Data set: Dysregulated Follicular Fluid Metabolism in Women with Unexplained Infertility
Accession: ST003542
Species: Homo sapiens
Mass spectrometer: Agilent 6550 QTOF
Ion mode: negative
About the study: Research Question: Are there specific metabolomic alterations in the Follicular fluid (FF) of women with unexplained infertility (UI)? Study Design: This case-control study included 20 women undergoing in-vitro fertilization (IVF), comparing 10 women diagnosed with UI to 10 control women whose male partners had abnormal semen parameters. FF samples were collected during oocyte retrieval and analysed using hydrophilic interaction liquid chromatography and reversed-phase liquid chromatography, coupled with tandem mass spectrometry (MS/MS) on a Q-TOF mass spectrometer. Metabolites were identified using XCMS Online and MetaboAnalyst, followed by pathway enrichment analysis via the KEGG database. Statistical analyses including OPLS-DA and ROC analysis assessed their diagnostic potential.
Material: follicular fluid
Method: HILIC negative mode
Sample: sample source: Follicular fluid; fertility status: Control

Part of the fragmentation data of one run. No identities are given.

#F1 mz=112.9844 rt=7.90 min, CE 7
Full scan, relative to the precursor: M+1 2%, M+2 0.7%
{"masses": [112.986], "heights": [100.0]}

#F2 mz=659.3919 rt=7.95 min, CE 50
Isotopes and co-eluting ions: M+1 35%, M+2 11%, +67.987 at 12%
{"masses": [166.052, 167.055, 168.051, 599.335, 599.370], "heights": [100.0, 5.9, 4.6, 5.2, 5.0]}

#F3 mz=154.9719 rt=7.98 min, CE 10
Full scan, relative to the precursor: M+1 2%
{"masses": [109.898, 112.941, 112.976, 112.987, 113.026], "heights": [89.2, 55.0, 64.4, 100.0, 45.8]}

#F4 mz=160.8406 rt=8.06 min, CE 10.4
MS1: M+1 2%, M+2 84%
{"masses": [120.655, 160.843], "heights": [9.8, 100.0]}

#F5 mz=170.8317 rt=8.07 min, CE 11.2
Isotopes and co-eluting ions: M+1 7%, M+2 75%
{"masses": [112.963, 136.842, 136.919, 136.931, 143.024, 170.831], "heights": [13.5, 31.4, 20.2, 27.0, 33.3, 100.0]}

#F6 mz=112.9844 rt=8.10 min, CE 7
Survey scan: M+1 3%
{"masses": [112.970, 112.985, 113.352], "heights": [42.3, 100.0, 6.2]}

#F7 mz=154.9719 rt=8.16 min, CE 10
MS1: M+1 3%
{"masses": [141.144], "heights": [100.0]}

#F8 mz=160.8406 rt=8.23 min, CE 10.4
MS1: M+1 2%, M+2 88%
{"masses": [107.051, 120.036, 149.049], "heights": [100.0, 34.5, 22.0]}

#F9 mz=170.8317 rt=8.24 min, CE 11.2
{"masses": [100.998, 102.030, 119.018, 136.915, 136.939, 170.832], "heights": [28.6, 16.6, 32.3, 30.0, 17.9, 100.0]}

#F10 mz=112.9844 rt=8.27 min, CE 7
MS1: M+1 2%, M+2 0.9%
{"masses": [112.983], "heights": [100.0]}

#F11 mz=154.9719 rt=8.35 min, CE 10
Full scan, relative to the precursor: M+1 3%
{"masses": [112.983, 113.990, 126.995, 138.895, 138.944, 154.973], "heights": [100.0, 38.5, 21.2, 19.3, 68.9, 23.4]}

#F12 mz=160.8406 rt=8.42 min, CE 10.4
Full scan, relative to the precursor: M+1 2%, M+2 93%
{"masses": [160.814, 160.842, 160.858, 160.973], "heights": [78.1, 100.0, 26.6, 10.5]}

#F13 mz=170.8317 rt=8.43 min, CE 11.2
{"masses": [112.977, 130.947, 134.861, 170.832], "heights": [13.0, 25.3, 24.5, 100.0]}

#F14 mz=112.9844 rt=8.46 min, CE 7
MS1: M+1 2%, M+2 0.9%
{"masses": [112.989], "heights": [100.0]}

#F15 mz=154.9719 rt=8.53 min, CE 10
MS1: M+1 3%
{"masses": [109.060, 112.986, 114.975, 118.938, 136.919], "heights": [36.5, 100.0, 12.8, 20.5, 16.2]}

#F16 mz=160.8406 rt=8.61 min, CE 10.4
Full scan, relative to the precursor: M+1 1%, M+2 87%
{"masses": [104.994, 113.063, 118.016, 134.994, 160.840], "heights": [10.9, 24.4, 15.0, 18.0, 100.0]}

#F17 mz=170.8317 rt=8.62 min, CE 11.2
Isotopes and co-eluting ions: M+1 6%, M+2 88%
{"masses": [104.986, 134.950, 167.096, 170.834], "heights": [5.4, 18.9, 15.4, 100.0]}

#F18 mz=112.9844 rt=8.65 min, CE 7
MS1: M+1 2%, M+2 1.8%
{"masses": [112.983], "heights": [100.0]}

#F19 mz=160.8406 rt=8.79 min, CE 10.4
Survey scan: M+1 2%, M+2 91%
{"masses": [118.010, 119.013, 160.839], "heights": [19.6, 22.9, 100.0]}

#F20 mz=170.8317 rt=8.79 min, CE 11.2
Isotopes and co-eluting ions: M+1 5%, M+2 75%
{"masses": [104.993, 136.864, 154.943, 170.834], "heights": [8.0, 36.0, 6.9, 100.0]}

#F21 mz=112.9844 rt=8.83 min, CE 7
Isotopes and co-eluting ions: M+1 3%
{"masses": [112.986], "heights": [100.0]}

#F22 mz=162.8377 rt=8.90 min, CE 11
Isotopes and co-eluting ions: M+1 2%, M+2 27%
{"masses": [148.658, 162.838], "heights": [17.5, 100.0]}

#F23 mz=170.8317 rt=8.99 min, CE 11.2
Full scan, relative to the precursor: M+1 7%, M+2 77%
{"masses": [114.997, 115.025, 154.926, 170.834], "heights": [35.7, 3.2, 17.4, 100.0]}

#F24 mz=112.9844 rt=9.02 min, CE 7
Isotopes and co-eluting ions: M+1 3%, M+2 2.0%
{"masses": [112.974, 112.986], "heights": [51.9, 100.0]}

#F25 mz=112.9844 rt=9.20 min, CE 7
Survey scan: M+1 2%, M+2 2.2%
{"masses": [112.966, 112.982], "heights": [27.9, 100.0]}

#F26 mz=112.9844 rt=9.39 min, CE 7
{"masses": [112.986], "heights": [100.0]}

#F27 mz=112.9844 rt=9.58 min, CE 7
{"masses": [112.972, 112.986, 113.108], "heights": [100.0, 55.7, 10.5]}

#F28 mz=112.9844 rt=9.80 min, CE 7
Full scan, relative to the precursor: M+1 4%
{"masses": [112.985, 113.019], "heights": [100.0, 3.6]}

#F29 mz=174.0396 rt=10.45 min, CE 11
{"masses": [101.007, 102.969, 119.019, 119.998, 121.018, 130.043, 130.956, 136.004, 138.928, 145.035, 149.028, 154.986, 158.902, 158.921], "heights": [71.9, 39.2, 40.7, 52.5, 84.4, 52.6, 60.9, 71.0, 42.2, 66.9, 48.3, 75.9, 73.6, 100.0]}

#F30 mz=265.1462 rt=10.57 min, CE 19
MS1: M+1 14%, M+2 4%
{"masses": [102.984, 108.985, 112.993, 121.030, 146.995, 147.007, 151.040, 155.043, 178.957, 203.060, 216.985, 223.149, 228.996, 265.145], "heights": [8.3, 9.3, 7.0, 9.3, 11.2, 8.9, 11.5, 8.0, 7.6, 16.3, 6.9, 9.5, 8.1, 100.0]}

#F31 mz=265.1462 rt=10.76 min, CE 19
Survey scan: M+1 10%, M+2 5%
{"masses": [108.990, 116.995, 121.028, 146.982, 151.041, 152.045, 152.994, 154.978, 178.987, 207.134, 209.003, 220.987, 248.993, 265.144], "heights": [5.5, 13.4, 10.0, 13.2, 9.5, 10.9, 4.7, 4.6, 8.1, 4.8, 5.6, 4.3, 6.9, 100.0]}

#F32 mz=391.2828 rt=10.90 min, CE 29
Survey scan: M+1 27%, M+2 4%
{"masses": [216.991, 232.983, 286.939, 317.255, 327.258, 329.250, 344.288, 345.222, 345.251, 345.281, 347.264, 347.295, 348.296, 391.286], "heights": [2.7, 2.0, 2.9, 1.9, 2.1, 2.7, 2.7, 4.1, 5.7, 10.2, 3.4, 4.9, 3.1, 100.0]}

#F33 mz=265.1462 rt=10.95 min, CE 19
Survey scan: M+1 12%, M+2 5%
{"masses": [111.010, 116.991, 136.996, 154.995, 164.996, 178.997, 179.031, 182.972, 205.010, 206.980, 217.956, 226.940, 237.037, 265.145], "heights": [7.2, 6.5, 10.3, 5.9, 6.2, 7.7, 7.6, 5.6, 11.6, 4.7, 3.6, 3.5, 4.0, 100.0]}

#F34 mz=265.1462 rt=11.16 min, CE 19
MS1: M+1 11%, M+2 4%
{"masses": [130.991, 135.002, 147.007, 152.969, 164.978, 170.966, 180.035, 182.990, 183.919, 195.006, 198.093, 246.982, 248.989, 265.147], "heights": [11.6, 5.2, 15.7, 4.8, 3.7, 4.3, 4.0, 3.3, 6.4, 7.9, 3.6, 11.2, 6.0, 100.0]}

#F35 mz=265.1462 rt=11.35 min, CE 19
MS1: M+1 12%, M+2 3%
{"masses": [110.945, 116.995, 117.007, 121.028, 144.992, 160.982, 163.991, 169.005, 176.987, 190.013, 201.149, 216.970, 217.972, 265.147], "heights": [4.0, 4.4, 6.1, 4.7, 5.7, 6.4, 4.4, 2.8, 3.8, 5.7, 6.0, 6.6, 7.4, 100.0]}

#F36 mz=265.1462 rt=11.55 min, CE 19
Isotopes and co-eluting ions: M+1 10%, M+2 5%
{"masses": [105.022, 121.025, 128.995, 129.020, 162.000, 164.996, 170.985, 171.003, 182.990, 201.006, 204.996, 206.944, 226.992, 265.147], "heights": [5.0, 8.2, 4.3, 7.5, 4.9, 5.0, 4.7, 3.8, 9.3, 5.0, 3.8, 3.9, 7.1, 100.0]}

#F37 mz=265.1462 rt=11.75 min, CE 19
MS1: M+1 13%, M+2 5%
{"masses": [118.050, 120.022, 125.001, 132.989, 147.010, 148.986, 162.985, 170.989, 178.993, 179.034, 179.977, 216.990, 245.011, 265.148], "heights": [9.6, 4.6, 3.7, 3.8, 10.4, 2.9, 3.1, 2.6, 6.5, 6.1, 3.7, 2.5, 3.0, 100.0]}

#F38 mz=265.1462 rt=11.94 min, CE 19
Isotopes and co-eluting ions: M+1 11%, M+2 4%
{"masses": [107.050, 114.992, 116.973, 121.018, 147.008, 177.002, 178.966, 178.999, 182.994, 204.989, 228.969, 244.945, 246.979, 265.145], "heights": [5.6, 4.1, 2.4, 3.3, 5.1, 3.5, 2.4, 2.5, 2.3, 2.9, 2.8, 5.2, 7.9, 100.0]}

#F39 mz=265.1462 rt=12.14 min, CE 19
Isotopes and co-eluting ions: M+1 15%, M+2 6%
{"masses": [110.992, 116.996, 121.034, 147.007, 163.013, 178.957, 178.975, 179.008, 188.963, 189.002, 208.976, 232.051, 244.994, 265.148], "heights": [9.2, 2.1, 3.4, 4.0, 8.3, 2.5, 6.6, 7.7, 3.2, 4.8, 2.8, 3.7, 6.3, 100.0]}

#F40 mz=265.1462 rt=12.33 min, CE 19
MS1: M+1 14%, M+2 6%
{"masses": [120.988, 136.987, 138.973, 147.007, 177.030, 182.988, 196.970, 201.009, 204.969, 206.986, 224.946, 228.985, 246.998, 265.147], "heights": [3.3, 2.4, 3.8, 4.1, 6.4, 2.8, 2.1, 5.0, 6.1, 2.4, 4.3, 2.2, 2.2, 100.0]}

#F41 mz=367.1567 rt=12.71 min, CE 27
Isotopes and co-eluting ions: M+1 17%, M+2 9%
{"masses": [119.015, 125.035, 136.054, 154.831, 170.971, 177.210, 177.994, 200.967, 216.986, 222.996, 223.028, 281.035, 287.163, 367.152], "heights": [6.9, 4.5, 6.0, 4.5, 4.9, 4.1, 4.1, 5.9, 10.4, 4.7, 4.5, 5.6, 4.4, 100.0]}

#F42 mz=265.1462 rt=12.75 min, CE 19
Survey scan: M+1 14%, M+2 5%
{"masses": [106.027, 107.038, 111.002, 120.063, 121.029, 140.995, 157.004, 163.002, 178.990, 184.993, 217.943, 219.001, 228.985, 265.146], "heights": [5.5, 6.3, 5.5, 5.7, 9.6, 7.3, 4.4, 7.6, 6.2, 7.2, 5.7, 6.0, 5.0, 100.0]}

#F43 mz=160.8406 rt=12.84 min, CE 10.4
{"masses": [118.030, 119.032, 120.003, 140.996, 141.993, 148.026, 160.837], "heights": [40.2, 16.6, 6.7, 5.3, 17.9, 11.4, 100.0]}

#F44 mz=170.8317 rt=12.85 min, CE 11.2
{"masses": [102.054, 103.001, 104.992, 105.014, 114.017, 114.998, 120.980, 128.024, 136.863, 136.933, 137.936, 138.918, 142.991, 170.832], "heights": [29.8, 46.5, 100.0, 28.6, 39.2, 38.1, 44.1, 39.5, 34.7, 36.7, 30.0, 27.8, 43.3, 66.9]}

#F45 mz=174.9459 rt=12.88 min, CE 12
{"masses": [103.044, 132.985, 134.972, 136.935, 138.926, 140.924, 143.020, 145.033, 154.965, 154.990, 156.925, 156.999, 157.935, 158.924], "heights": [6.6, 45.2, 18.0, 9.5, 100.0, 23.9, 10.0, 7.3, 22.4, 6.8, 18.6, 40.3, 8.1, 36.7]}

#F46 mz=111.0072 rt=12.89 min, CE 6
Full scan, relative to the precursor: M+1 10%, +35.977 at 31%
{"masses": [110.963, 110.992, 111.007, 111.216], "heights": [34.4, 15.0, 100.0, 6.4]}

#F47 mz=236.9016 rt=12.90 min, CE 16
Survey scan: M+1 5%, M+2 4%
{"masses": [104.993, 129.961, 132.983, 138.988, 151.094, 151.112, 169.029, 195.073, 195.104, 218.851, 218.889, 220.895, 223.081, 236.902], "heights": [31.9, 13.0, 13.8, 13.3, 19.7, 60.4, 11.4, 28.2, 24.5, 15.1, 100.0, 19.7, 12.0, 61.3]}

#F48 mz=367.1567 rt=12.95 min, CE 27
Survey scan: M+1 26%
{"masses": [100.939, 132.964, 156.938, 174.949, 195.988, 204.981, 206.988, 223.002, 226.994, 248.030, 287.144, 305.246, 323.225, 367.158], "heights": [6.0, 7.9, 4.8, 5.3, 4.7, 5.0, 5.6, 5.7, 6.1, 5.0, 4.6, 4.8, 7.8, 100.0]}

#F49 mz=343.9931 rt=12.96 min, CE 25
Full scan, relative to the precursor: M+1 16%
{"masses": [142.966, 156.961, 168.972, 172.977, 182.989, 183.997, 200.950, 200.970, 211.994, 212.026, 213.001, 227.983, 256.015, 300.002], "heights": [30.4, 30.5, 57.4, 25.5, 67.7, 56.0, 24.9, 29.8, 49.3, 68.6, 25.9, 100.0, 34.2, 41.6]}

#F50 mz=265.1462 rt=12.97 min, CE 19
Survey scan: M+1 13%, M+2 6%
{"masses": [107.040, 116.996, 119.004, 130.989, 138.946, 146.991, 147.006, 163.042, 192.986, 193.001, 205.999, 226.987, 245.008, 265.146], "heights": [4.7, 8.6, 6.7, 10.5, 5.3, 6.4, 6.8, 4.2, 3.8, 4.3, 3.6, 11.0, 3.5, 100.0]}

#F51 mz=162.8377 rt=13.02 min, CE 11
{"masses": [101.025, 117.996, 119.012, 120.097, 121.012, 121.026, 142.995, 144.979, 145.009, 146.990, 149.048, 149.083, 150.127, 162.835], "heights": [11.8, 22.4, 6.2, 13.6, 86.1, 48.4, 49.8, 17.7, 36.1, 12.1, 36.6, 5.0, 20.7, 100.0]}

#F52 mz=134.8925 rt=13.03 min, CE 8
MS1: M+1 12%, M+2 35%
{"masses": [100.927, 101.926, 116.988, 119.000, 134.892], "heights": [17.7, 4.0, 9.3, 9.3, 100.0]}

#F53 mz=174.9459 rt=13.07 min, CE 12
{"masses": [121.030, 121.045, 128.998, 132.033, 136.939, 138.898, 138.923, 138.948, 139.918, 149.019, 155.933, 158.925, 174.947], "heights": [26.2, 3.7, 19.3, 14.5, 24.0, 17.7, 74.2, 5.3, 15.5, 21.5, 28.0, 100.0, 30.9]}

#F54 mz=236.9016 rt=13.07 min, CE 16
{"masses": [117.011, 137.993, 138.911, 144.987, 151.092, 192.108, 195.101, 216.894, 217.971, 218.848, 218.892, 219.888, 220.890, 236.903], "heights": [14.1, 7.7, 11.3, 12.2, 18.0, 11.1, 14.2, 7.7, 7.0, 18.2, 100.0, 7.5, 17.2, 68.7]}

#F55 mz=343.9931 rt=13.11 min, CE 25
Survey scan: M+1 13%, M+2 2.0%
{"masses": [156.979, 169.962, 184.941, 185.940, 194.983, 200.950, 200.972, 212.018, 213.026, 226.976, 227.983, 253.038, 256.011, 300.006], "heights": [25.6, 22.9, 47.9, 40.4, 26.1, 40.0, 60.5, 58.5, 20.2, 33.4, 100.0, 23.2, 37.3, 29.1]}

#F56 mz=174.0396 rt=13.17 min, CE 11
{"masses": [101.004, 112.982, 113.036, 114.017, 115.005, 129.058, 130.040, 138.931, 146.013, 148.015, 155.941, 156.024, 156.936, 158.920], "heights": [30.8, 46.9, 12.1, 100.0, 17.1, 26.6, 86.7, 27.4, 22.6, 83.7, 44.3, 25.0, 60.8, 67.0]}

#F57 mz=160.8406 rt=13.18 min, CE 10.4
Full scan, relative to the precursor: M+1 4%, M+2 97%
{"masses": [107.033, 117.024, 118.028, 119.050, 131.945, 160.839], "heights": [13.1, 4.0, 23.1, 16.2, 15.8, 100.0]}

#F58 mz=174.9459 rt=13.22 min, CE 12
{"masses": [101.004, 102.983, 132.047, 136.924, 136.968, 138.928, 148.014, 158.909, 158.926], "heights": [5.8, 10.9, 24.8, 6.9, 3.5, 34.7, 8.8, 17.6, 100.0]}

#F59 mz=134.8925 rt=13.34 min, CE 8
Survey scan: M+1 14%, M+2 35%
{"masses": [100.912, 100.927, 108.022, 109.030, 116.992, 134.893], "heights": [8.0, 10.6, 11.6, 11.0, 10.2, 100.0]}

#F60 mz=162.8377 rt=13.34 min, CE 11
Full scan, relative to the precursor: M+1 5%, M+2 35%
{"masses": [108.022, 108.048, 119.025, 122.032, 135.027, 137.013, 144.992, 145.991, 149.069, 150.050], "heights": [100.0, 8.7, 90.0, 61.2, 62.8, 84.7, 70.2, 50.0, 50.8, 40.1]}

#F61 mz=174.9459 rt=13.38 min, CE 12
{"masses": [126.994, 128.979, 128.999, 138.935, 139.926, 147.993, 149.007, 156.939, 158.908, 158.926, 174.943], "heights": [35.0, 66.8, 9.6, 35.8, 56.9, 23.6, 16.3, 45.1, 59.1, 100.0, 24.9]}

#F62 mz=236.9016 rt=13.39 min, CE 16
{"masses": [104.046, 122.960, 138.914, 151.113, 156.934, 175.117, 192.111, 195.101, 196.095, 206.084, 216.967, 218.886, 220.902, 236.899], "heights": [14.7, 15.3, 15.3, 24.1, 20.4, 16.6, 13.9, 24.6, 14.6, 18.3, 21.2, 81.6, 15.1, 100.0]}

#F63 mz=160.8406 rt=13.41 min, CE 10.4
{"masses": [102.028, 118.030, 119.030, 160.837], "heights": [13.9, 100.0, 24.4, 81.3]}

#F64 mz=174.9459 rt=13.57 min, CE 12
{"masses": [132.987, 136.932, 138.927, 154.951, 156.935, 158.912, 159.097, 159.891, 174.945], "heights": [24.7, 9.5, 56.7, 47.0, 27.5, 100.0, 4.9, 47.9, 25.8]}

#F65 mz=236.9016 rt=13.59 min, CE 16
{"masses": [138.926, 138.981, 142.987, 151.086, 152.995, 156.934, 181.066, 195.096, 196.016, 218.892, 219.845, 219.867, 220.901, 236.902], "heights": [14.3, 8.2, 8.2, 14.1, 7.4, 16.0, 8.7, 9.8, 8.5, 100.0, 9.4, 7.3, 13.6, 33.1]}

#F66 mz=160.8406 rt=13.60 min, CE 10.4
{"masses": [117.039, 118.007, 118.029, 119.002, 125.000, 142.995, 160.842], "heights": [24.6, 37.4, 53.9, 56.4, 34.4, 15.3, 100.0]}

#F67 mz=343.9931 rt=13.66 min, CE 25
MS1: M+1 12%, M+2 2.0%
{"masses": [142.968, 168.983, 172.976, 184.941, 185.949, 200.972, 212.000, 212.021, 226.977, 227.945, 227.982, 229.001, 255.956, 256.015], "heights": [26.1, 24.6, 18.6, 46.6, 21.2, 39.6, 30.6, 40.7, 76.2, 23.9, 73.6, 17.5, 16.8, 100.0]}

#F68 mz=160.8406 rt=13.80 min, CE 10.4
{"masses": [118.011, 118.025, 119.035, 120.009, 160.841], "heights": [33.4, 50.1, 16.4, 56.0, 100.0]}

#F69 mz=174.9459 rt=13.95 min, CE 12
{"masses": [116.984, 120.021, 128.999, 132.028, 138.924, 140.920, 154.948, 156.926, 158.890, 158.925], "heights": [12.3, 17.8, 10.7, 25.9, 51.1, 21.4, 64.9, 29.8, 8.9, 100.0]}

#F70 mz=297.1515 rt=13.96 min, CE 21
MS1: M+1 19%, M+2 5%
{"masses": [119.046, 128.978, 129.962, 168.023, 182.858, 183.009, 184.006, 185.010, 186.003, 213.054, 253.044, 278.856, 280.826, 297.152], "heights": [4.7, 3.2, 4.5, 3.7, 3.7, 55.8, 12.6, 6.7, 5.1, 3.5, 5.5, 4.9, 5.3, 100.0]}

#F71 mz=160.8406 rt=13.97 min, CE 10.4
{"masses": [104.997, 117.034, 118.026, 119.015, 129.081, 133.020, 134.034, 140.991, 143.032, 160.840], "heights": [31.7, 57.6, 100.0, 9.9, 4.2, 28.4, 18.0, 21.4, 34.2, 88.3]}

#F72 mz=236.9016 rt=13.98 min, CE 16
{"masses": [100.998, 106.976, 128.028, 140.954, 151.105, 158.072, 194.037, 195.102, 216.869, 218.864, 218.891, 219.890, 220.860, 220.891], "heights": [12.3, 14.6, 12.4, 10.7, 8.8, 8.3, 8.2, 8.4, 14.8, 27.9, 100.0, 14.2, 12.2, 8.4]}

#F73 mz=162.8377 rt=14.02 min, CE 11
{"masses": [108.023, 121.030, 132.843, 147.030, 162.839], "heights": [19.2, 16.8, 5.8, 3.1, 100.0]}

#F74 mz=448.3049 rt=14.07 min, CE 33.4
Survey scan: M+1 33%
{"masses": [159.092, 171.141, 184.047, 225.033, 241.064, 276.103, 330.231, 353.043, 353.201, 360.778, 384.291, 386.306, 404.316, 448.306], "heights": [5.7, 4.4, 4.5, 4.8, 5.4, 5.8, 10.7, 5.6, 6.8, 4.5, 6.9, 17.4, 4.6, 100.0]}

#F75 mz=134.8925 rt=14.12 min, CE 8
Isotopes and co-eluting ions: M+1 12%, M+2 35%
{"masses": [100.086, 100.922, 101.905, 101.919, 108.018, 134.894], "heights": [9.1, 33.6, 18.1, 8.0, 5.7, 100.0]}

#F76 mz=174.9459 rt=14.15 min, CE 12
{"masses": [105.122, 110.019, 138.925, 148.009, 150.024, 154.887, 156.970, 158.925], "heights": [10.6, 40.2, 85.7, 6.7, 37.5, 11.9, 59.4, 100.0]}

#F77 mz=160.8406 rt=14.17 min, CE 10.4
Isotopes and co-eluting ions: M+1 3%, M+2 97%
{"masses": [101.001, 107.015, 118.028, 119.042, 132.029, 133.044, 160.841], "heights": [37.4, 19.1, 100.0, 7.3, 15.3, 14.3, 87.3]}

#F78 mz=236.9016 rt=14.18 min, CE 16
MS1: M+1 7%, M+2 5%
{"masses": [110.022, 124.010, 144.983, 150.011, 176.016, 190.992, 193.030, 194.039, 200.892, 216.908, 218.861, 218.887, 219.892, 220.891], "heights": [11.1, 19.5, 12.2, 10.6, 12.1, 32.8, 25.1, 18.1, 15.3, 18.8, 41.8, 100.0, 14.6, 12.4]}

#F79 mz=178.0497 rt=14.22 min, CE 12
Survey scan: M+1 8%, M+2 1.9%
{"masses": [123.007, 130.979, 132.041, 134.061, 135.048, 135.067, 136.015, 138.927, 160.983, 178.047], "heights": [21.3, 26.5, 37.1, 68.1, 61.9, 22.3, 22.7, 40.7, 23.5, 100.0]}

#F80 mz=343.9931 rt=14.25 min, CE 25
{"masses": [142.963, 156.979, 184.942, 200.972, 204.992, 212.011, 212.024, 213.028, 226.935, 227.982, 255.995, 256.012, 256.975, 299.998], "heights": [25.4, 22.2, 23.5, 100.0, 21.9, 42.4, 63.9, 27.6, 33.2, 94.8, 24.8, 51.7, 27.0, 31.2]}

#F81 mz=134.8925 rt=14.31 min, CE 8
{"masses": [100.904, 100.922, 134.893], "heights": [11.8, 28.1, 100.0]}

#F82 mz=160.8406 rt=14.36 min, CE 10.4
{"masses": [103.001, 113.038, 118.031, 120.991, 142.936, 160.842], "heights": [11.1, 16.1, 69.7, 9.9, 9.2, 100.0]}

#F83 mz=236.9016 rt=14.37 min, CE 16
{"masses": [101.070, 118.008, 138.927, 156.938, 163.894, 177.020, 190.099, 195.097, 198.899, 216.985, 218.828, 218.888, 220.871, 236.900], "heights": [13.3, 12.4, 13.9, 8.9, 21.7, 10.9, 11.7, 20.3, 22.9, 11.6, 9.8, 100.0, 13.5, 77.4]}

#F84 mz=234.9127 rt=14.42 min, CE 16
{"masses": [109.024, 118.030, 138.984, 139.979, 146.996, 147.007, 148.034, 196.903, 198.894, 216.873, 216.901, 218.890, 221.071, 234.913], "heights": [6.9, 6.0, 6.5, 9.1, 25.2, 21.1, 8.9, 7.7, 8.5, 19.9, 21.6, 100.0, 7.8, 40.8]}

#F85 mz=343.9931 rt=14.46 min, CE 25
{"masses": [141.955, 142.963, 156.983, 168.974, 182.986, 184.939, 185.949, 200.969, 212.021, 226.975, 227.983, 228.981, 256.016, 300.005], "heights": [21.5, 17.0, 21.5, 35.4, 16.5, 32.0, 27.7, 40.8, 60.9, 42.5, 55.8, 17.3, 100.0, 26.2]}

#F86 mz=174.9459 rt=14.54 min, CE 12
{"masses": [103.023, 114.046, 132.045, 134.029, 134.062, 136.910, 136.927, 138.928, 139.918, 154.930, 156.939, 157.004, 158.920, 174.946], "heights": [30.2, 87.8, 76.8, 55.5, 46.8, 79.8, 100.0, 71.9, 30.5, 48.6, 50.8, 29.9, 44.0, 86.1]}

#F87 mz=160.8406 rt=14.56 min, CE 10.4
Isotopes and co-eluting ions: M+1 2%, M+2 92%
{"masses": [118.026, 119.014, 120.019, 136.019, 142.982, 160.839], "heights": [17.4, 5.1, 24.0, 23.7, 8.4, 100.0]}

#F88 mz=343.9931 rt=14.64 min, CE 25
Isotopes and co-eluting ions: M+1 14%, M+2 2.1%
{"masses": [142.970, 156.976, 168.979, 183.992, 185.948, 200.953, 200.973, 212.001, 212.022, 213.028, 226.978, 227.983, 256.016, 300.002], "heights": [31.1, 20.1, 32.8, 45.7, 28.4, 35.2, 42.8, 25.7, 65.6, 20.3, 38.7, 100.0, 56.9, 26.9]}

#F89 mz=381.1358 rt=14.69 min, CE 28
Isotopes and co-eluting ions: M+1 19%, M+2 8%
{"masses": [133.028, 257.005, 286.083, 286.129, 286.156, 287.132, 287.160, 301.139, 301.180, 302.117, 302.184, 325.187, 364.926, 381.135], "heights": [12.1, 7.4, 7.9, 19.0, 100.0, 8.9, 12.6, 17.4, 69.7, 7.0, 16.2, 7.6, 8.3, 64.7]}

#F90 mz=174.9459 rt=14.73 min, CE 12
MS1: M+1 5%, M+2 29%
{"masses": [102.014, 114.055, 132.046, 134.048, 136.923, 138.915, 138.928, 154.947, 156.914, 156.939, 158.925, 174.949], "heights": [71.8, 49.3, 76.8, 32.6, 94.7, 100.0, 80.1, 55.7, 48.2, 91.3, 42.3, 59.3]}

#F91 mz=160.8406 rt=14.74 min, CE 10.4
{"masses": [103.001, 107.048, 118.030, 119.000, 119.046, 160.841], "heights": [23.2, 11.5, 52.2, 37.9, 12.6, 100.0]}
